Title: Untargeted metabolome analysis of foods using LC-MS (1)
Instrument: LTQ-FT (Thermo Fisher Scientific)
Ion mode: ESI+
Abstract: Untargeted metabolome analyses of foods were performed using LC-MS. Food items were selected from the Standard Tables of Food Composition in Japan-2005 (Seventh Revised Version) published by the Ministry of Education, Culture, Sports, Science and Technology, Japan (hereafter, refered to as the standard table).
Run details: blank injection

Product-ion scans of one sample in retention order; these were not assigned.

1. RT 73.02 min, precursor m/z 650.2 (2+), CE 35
524.3	100

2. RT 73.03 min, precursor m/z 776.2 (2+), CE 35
507.2	36
525.0	66
642.0	17
647.3	20
712.9	23
732.9	100
759.5	21
776.6	29
931.7	29
1218.6	17

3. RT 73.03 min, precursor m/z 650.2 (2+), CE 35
524.1	19
524.8	100

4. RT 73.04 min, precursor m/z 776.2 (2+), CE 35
404.2	43
507.0	84
524.7	96
525.4	100
547.6	72
651.1	48
681.2	50
712.9	39
758.8	79
759.8	47

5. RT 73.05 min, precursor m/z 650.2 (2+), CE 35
524.1	23
524.8	100

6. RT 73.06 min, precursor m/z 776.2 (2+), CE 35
475.3	19
507.0	60
508.3	16
525.2	18
592.6	12
615.5	12
651.4	100
731.5	49
758.9	25
759.8	64

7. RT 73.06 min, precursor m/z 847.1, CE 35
343.3	5
463.9	4
562.1	4
594.2	24
595.1	100
596.0	60
633.5	9
721.0	11
774.3	14
817.1	9

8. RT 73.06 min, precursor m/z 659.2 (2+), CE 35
406.9	31
479.2	6
524.9	7
533.1	100
600.6	6
601.9	6
622.9	11
634.1	13
641.7	14
742.7	7

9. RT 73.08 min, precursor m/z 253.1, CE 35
150.9	100
152.0	7
179.2	9
185.1	11
197.0	7
211.1	7
225.1	16
238.1	32
239.2	6
253.2	50

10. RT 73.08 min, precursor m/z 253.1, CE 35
128.9	2
151.0	15
152.0	3
179.1	1
197.2	1
225.3	2
238.2	4
239.0	2
253.1	100

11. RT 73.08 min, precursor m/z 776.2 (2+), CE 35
238.1	25
479.0	48
508.0	40
525.1	70
542.7	47
633.3	25
759.0	46
760.2	100
1078.1	23
1503.5	37

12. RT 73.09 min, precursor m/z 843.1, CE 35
378.9	13
531.7	22
589.8	100
590.8	29
672.8	15
742.1	26
758.3	82
797.1	14
813.1	21
824.8	54

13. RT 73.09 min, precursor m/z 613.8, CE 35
210.0	47
341.3	21
357.4	23
361.2	87
362.1	21
486.5	19
525.6	27
567.2	62
590.2	20
595.9	100

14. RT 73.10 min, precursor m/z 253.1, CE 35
129.0	1
151.0	16
152.0	3
197.2	1
225.1	2
238.0	3
239.1	1
253.1	100

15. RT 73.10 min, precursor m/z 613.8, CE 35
253.1	24
335.5	37
343.1	33
344.3	36
360.4	31
361.0	100
362.1	23
586.6	25
594.8	55
596.2	19

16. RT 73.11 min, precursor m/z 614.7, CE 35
260.8	5
316.0	15
344.0	46
361.9	54
363.2	45
568.1	16
569.0	11
596.0	100
597.1	26
610.5	14

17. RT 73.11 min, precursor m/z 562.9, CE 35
253.2	33
293.3	30
310.2	30
311.2	100
390.5	84
393.1	23
436.3	43
501.6	33
524.7	41
545.2	29

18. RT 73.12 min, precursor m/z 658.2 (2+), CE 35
406.0	12
483.3	7
531.5	100
537.5	14
599.9	9
600.6	8
603.0	8
639.2	44
641.1	20
726.9	13

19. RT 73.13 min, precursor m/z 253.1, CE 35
129.0	1
151.1	14
152.1	2
185.1	1
197.1	1
225.2	1
226.2	1
238.0	3
239.1	1
253.1	100

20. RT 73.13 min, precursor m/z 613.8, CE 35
315.1	24
343.1	14
344.1	30
361.0	100
362.1	42
486.9	22
567.2	29
595.2	83
596.0	44
606.9	17

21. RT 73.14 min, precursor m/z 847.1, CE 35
343.0	10
594.1	12
595.1	100
596.2	63
787.7	7

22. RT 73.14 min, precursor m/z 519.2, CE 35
205.9	19
293.3	29
331.2	48
342.4	32
385.5	100
392.8	92
433.3	37
470.4	45
501.5	84
502.3	46

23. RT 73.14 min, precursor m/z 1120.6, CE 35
750.4	100
986.0	31
990.2	80

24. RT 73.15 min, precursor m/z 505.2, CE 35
253.0	100

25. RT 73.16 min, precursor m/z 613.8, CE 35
294.1	35
315.8	38
343.1	24
344.1	28
360.5	22
361.2	60
455.4	18
567.1	33
595.6	100
596.3	75

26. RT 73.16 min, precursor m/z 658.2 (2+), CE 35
253.1	7
405.2	13
531.7	100
533.4	8
612.0	6
621.4	15
629.5	10
639.7	9
641.3	5
809.5	7

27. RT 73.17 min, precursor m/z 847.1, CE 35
383.9	7
575.3	8
576.0	8
594.1	48
595.1	100
595.7	7
596.3	37

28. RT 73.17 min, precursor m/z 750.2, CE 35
378.7	16
497.1	9
662.4	29
714.5	100
738.8	9

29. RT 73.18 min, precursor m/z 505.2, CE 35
253.1	100

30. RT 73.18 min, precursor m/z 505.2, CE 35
253.1	82
254.1	100

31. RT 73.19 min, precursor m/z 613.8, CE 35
253.2	21
315.1	14
342.0	11
360.4	19
361.2	32
361.9	12
487.6	22
567.5	14
595.0	100
595.9	46

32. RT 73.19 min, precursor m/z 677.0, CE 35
212.7	33
251.3	40
313.0	16
421.9	19
487.3	31
550.7	100
551.4	26
589.3	18
644.9	20
659.3	55

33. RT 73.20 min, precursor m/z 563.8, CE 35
197.1	62
205.0	34
253.1	53
292.0	39
312.4	46
417.1	68
437.8	73
489.5	54
492.2	53
545.4	100

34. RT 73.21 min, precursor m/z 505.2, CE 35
253.1	100

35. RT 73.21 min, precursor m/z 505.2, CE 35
253.2	100
254.1	55

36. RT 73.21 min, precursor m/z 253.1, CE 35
128.9	7
130.0	12
150.9	91
152.0	100
152.9	35
182.9	10
197.2	9
226.1	27
239.1	53
240.2	23

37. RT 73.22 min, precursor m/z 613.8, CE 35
343.2	14
344.1	34
360.8	62
362.1	47
383.6	22
487.3	70
567.2	23
595.0	100
596.2	58
600.3	14

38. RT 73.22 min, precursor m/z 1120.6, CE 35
512.2	23
758.4	100
1079.4	37

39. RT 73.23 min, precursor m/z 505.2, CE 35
253.1	100
254.1	58
356.8	6
488.4	6

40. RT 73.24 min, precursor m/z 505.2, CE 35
225.2	8
253.2	24
254.1	100
255.1	18
299.2	13
303.0	8
307.2	7
309.3	6
335.2	8
489.3	14

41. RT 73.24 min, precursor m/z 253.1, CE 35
129.0	13
129.9	12
151.0	100
151.9	94
153.0	31
198.2	8
226.1	17
238.5	7
239.2	44
240.2	14

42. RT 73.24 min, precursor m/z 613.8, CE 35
253.1	31
329.1	19
361.2	42
393.1	25
488.1	73
567.2	90
568.1	21
578.5	16
595.0	76
596.0	100

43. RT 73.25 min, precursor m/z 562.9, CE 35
311.2	24
318.4	29
436.6	38
496.2	33
500.2	28
503.4	27
519.0	100
526.3	37
540.5	21
545.6	24

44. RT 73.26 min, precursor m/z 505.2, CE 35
185.4	9
253.1	100
254.2	76
255.1	41
277.5	8
284.9	7
363.8	10
463.6	10
470.3	15
488.1	8

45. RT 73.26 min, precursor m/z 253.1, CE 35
130.1	18
150.9	95
152.0	100
153.0	38
166.0	15
197.9	17
225.9	13
227.1	19
237.3	31
239.0	54

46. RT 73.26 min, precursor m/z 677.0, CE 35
325.2	91
375.4	47
424.4	40
425.2	100
567.1	34
600.4	43
630.8	49

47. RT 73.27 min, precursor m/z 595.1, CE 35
342.1	10
343.1	100
344.1	6
360.9	6

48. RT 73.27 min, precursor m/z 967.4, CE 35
435.9	23
572.2	92
593.4	67
636.5	22
705.2	100
794.6	35
812.0	45
921.4	38
950.1	22
950.7	34

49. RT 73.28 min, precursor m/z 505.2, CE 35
253.2	100
254.3	60
255.1	44
318.2	22
335.5	11
407.2	11
461.4	37
471.2	27
476.0	13
489.1	55

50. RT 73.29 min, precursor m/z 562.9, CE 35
329.1	100
341.0	28
428.2	21
434.2	70
439.6	21
464.4	48
524.2	34
546.0	71

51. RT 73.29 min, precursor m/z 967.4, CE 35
449.9	14
460.8	38
534.7	18
579.2	92
587.3	100
714.9	41
732.9	49
802.9	21
861.3	24
949.2	29

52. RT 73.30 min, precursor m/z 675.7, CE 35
307.3	25
411.2	28
555.8	41
587.9	28
639.5	54
643.2	42
657.6	100
658.6	50
660.9	31
662.0	95

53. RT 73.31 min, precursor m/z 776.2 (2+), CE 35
506.3	7
523.9	16
560.1	6
589.1	10
649.8	100
705.1	9
713.5	6
732.0	13
837.9	20
1097.1	8

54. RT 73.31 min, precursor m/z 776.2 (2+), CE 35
473.2	84
524.1	44
650.1	70
653.9	100
741.5	30
758.8	88
1196.3	10

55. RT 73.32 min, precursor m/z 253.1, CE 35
128.9	14
151.0	100
152.0	5
167.2	9
196.9	9
226.2	5
235.5	5
251.2	9
253.0	58

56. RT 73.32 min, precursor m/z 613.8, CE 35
190.7	21
359.9	11
362.1	25
380.1	100
397.2	34
471.5	32
488.3	53
596.8	38

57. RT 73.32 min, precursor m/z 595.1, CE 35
307.3	5
341.3	7
342.5	23
343.2	100
344.0	4
360.6	10

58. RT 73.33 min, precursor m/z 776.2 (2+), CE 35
506.9	39
521.6	81
525.0	40
591.8	25
649.5	72
741.6	28
757.6	38
793.3	32
936.1	100
1518.6	30

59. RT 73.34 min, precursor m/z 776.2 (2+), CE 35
255.3	72
265.1	87
337.0	40
434.0	67
493.7	39
523.8	100
554.3	75
687.1	64
757.3	67
759.6	59

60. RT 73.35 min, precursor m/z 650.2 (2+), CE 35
398.2	5
524.1	100

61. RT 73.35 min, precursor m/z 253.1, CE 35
115.3	4
151.0	100
152.1	7
167.0	8
194.0	4
197.3	4
223.2	5
225.2	10
238.0	18
253.1	45

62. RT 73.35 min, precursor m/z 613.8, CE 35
344.0	14
361.1	31
369.1	28
399.1	13
487.5	29
503.8	13
567.4	17
592.4	30
595.2	17
596.1	100

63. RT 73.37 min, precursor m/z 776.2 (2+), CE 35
368.2	39
412.9	41
476.1	90
481.0	63
591.5	87
662.5	32
723.0	100
730.4	42
739.9	93
883.7	76

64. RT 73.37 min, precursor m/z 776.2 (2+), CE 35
431.6	22
505.1	39
569.4	38
573.3	19
606.8	28
650.0	31
655.3	18
718.1	62
740.3	100
1524.4	24

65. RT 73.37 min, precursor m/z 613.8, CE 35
262.9	67
361.3	36
419.4	41
467.1	31
485.5	40
524.9	34
543.6	31
583.5	48
595.4	100
596.4	88

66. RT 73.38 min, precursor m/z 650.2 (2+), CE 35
398.1	10
524.1	100

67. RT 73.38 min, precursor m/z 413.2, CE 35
213.1	12
229.1	13
244.7	19
265.3	14
269.3	17
271.2	45
311.3	10
319.6	17
377.4	33
395.4	100

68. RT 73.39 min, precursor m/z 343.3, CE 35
307.3	6
325.3	100

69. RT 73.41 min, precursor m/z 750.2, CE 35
526.5	52
646.0	60
727.8	100

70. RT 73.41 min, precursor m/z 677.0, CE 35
423.1	100
433.0	70
438.9	99
561.1	26
592.1	69
619.9	29
626.6	35
631.2	26
645.2	31
658.2	28

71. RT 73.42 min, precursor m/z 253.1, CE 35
128.9	7
150.9	100
151.9	6
185.2	8
196.9	9
210.3	6
224.3	5
225.2	19
238.2	30
253.2	50

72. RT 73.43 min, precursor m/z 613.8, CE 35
223.3	60
361.0	29
383.4	42
507.6	100
552.2	99
557.6	30
584.0	39
595.1	46
596.0	36
597.2	37

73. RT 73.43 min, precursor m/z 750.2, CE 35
409.4	28
498.4	100

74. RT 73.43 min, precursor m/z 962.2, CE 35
549.8	98
918.2	100
943.5	35
949.2	23

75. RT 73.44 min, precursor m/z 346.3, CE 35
154.9	15
207.4	14
221.0	17
275.1	60
293.5	33
310.3	33
314.9	25
326.0	20
328.3	53
329.2	100

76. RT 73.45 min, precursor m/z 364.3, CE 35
119.1	15
149.0	16
185.0	15
270.1	11
279.1	18
328.6	22
329.3	17
333.3	21
345.6	18
346.4	100

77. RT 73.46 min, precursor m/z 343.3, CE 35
307.2	5
325.3	100

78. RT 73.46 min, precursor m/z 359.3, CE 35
239.3	4
247.2	9
251.2	16
265.1	5
313.1	6
323.3	7
341.3	100

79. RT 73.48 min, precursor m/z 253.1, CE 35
128.9	1
151.0	15
152.0	2
197.2	1
225.1	3
238.1	4
239.1	1
253.1	100

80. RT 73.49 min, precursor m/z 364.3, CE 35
116.8	49
141.0	32
150.8	70
153.0	38
185.2	24
219.2	37
225.3	28
311.9	35
328.8	61
346.1	100

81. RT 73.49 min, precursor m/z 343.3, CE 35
307.3	5
325.2	100

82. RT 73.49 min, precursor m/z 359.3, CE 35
211.1	12
215.0	6
259.1	4
265.1	4
275.5	16
310.1	12
315.4	4
323.4	15
325.4	8
341.2	100

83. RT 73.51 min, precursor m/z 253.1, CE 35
128.8	1
150.9	13
152.0	6
167.6	1
179.2	1
225.2	1
226.0	3
238.2	3
239.1	2
253.1	100

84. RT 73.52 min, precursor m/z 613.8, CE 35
269.0	77
328.4	34
397.3	75
448.1	67
479.6	27
539.3	54
578.1	100
595.4	95
604.7	79
608.8	58

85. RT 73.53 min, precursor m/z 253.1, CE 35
129.0	2
130.1	1
151.0	13
152.1	8
198.1	2
225.1	2
226.2	1
238.2	4
239.0	2
253.1	100

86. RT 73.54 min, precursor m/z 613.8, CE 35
253.1	85
265.1	32
373.1	32
566.9	63
570.9	32
578.2	38
595.6	33
596.2	100
605.7	35
613.6	55

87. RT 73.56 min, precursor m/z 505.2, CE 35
253.1	100
254.8	12
358.6	14
378.4	11
416.3	24
459.2	27
470.1	23
486.9	6
487.8	6
500.1	15

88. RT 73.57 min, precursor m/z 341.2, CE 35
247.3	4
323.3	100

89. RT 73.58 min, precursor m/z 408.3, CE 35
185.1	21
276.3	11
279.4	19
341.5	11
342.9	14
372.6	30
376.6	11
378.2	13
390.4	100
391.3	86

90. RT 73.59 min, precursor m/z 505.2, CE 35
177.1	4
253.1	100
383.3	7
388.2	4
456.3	7
469.2	8
482.9	10
487.0	17

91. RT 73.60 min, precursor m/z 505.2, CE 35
253.0	100
254.5	31
270.1	44
329.4	22
362.5	22
389.4	25
417.2	21
452.3	28
487.7	57
488.4	27

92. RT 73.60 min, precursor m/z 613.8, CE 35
299.5	100
369.4	50
399.2	40
406.7	50
443.0	68
502.7	58
554.0	34
574.8	53
580.5	24
595.3	89

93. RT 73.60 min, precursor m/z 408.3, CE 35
225.1	41
239.1	22
283.3	15
289.1	18
323.4	47
341.4	47
349.5	30
355.4	24
359.4	32
390.5	100

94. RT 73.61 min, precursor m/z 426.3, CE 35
159.0	30
228.0	29
296.3	27
298.1	36
302.0	28
308.8	69
334.1	50
335.6	25
408.3	100
409.3	76

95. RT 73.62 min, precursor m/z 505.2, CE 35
253.1	100
277.5	5
311.1	8
413.3	23
455.2	13
459.5	11
461.1	20
469.6	6
487.0	19
487.7	11

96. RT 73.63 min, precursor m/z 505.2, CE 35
253.1	55
254.2	100
336.3	19
351.7	42
381.2	20
429.0	28
460.1	28
481.9	21
485.2	24
488.3	25

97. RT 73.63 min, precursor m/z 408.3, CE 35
267.4	17
297.5	12
308.3	11
318.9	12
337.4	22
349.2	33
355.4	9
372.5	16
390.6	100
391.5	11

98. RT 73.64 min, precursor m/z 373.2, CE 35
132.8	19
167.3	12
281.1	37
287.4	16
315.4	13
326.9	20
327.9	13
352.8	16
355.4	100
356.3	25

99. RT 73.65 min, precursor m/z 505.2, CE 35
253.1	69
254.1	100
272.2	55
381.1	36
404.3	31
411.0	22
432.3	61
447.5	57
457.2	41
488.5	49

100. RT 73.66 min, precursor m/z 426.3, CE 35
264.2	52
265.3	20
275.2	16
308.4	27
323.3	30
339.3	35
340.9	48
384.8	22
405.9	100
408.4	81
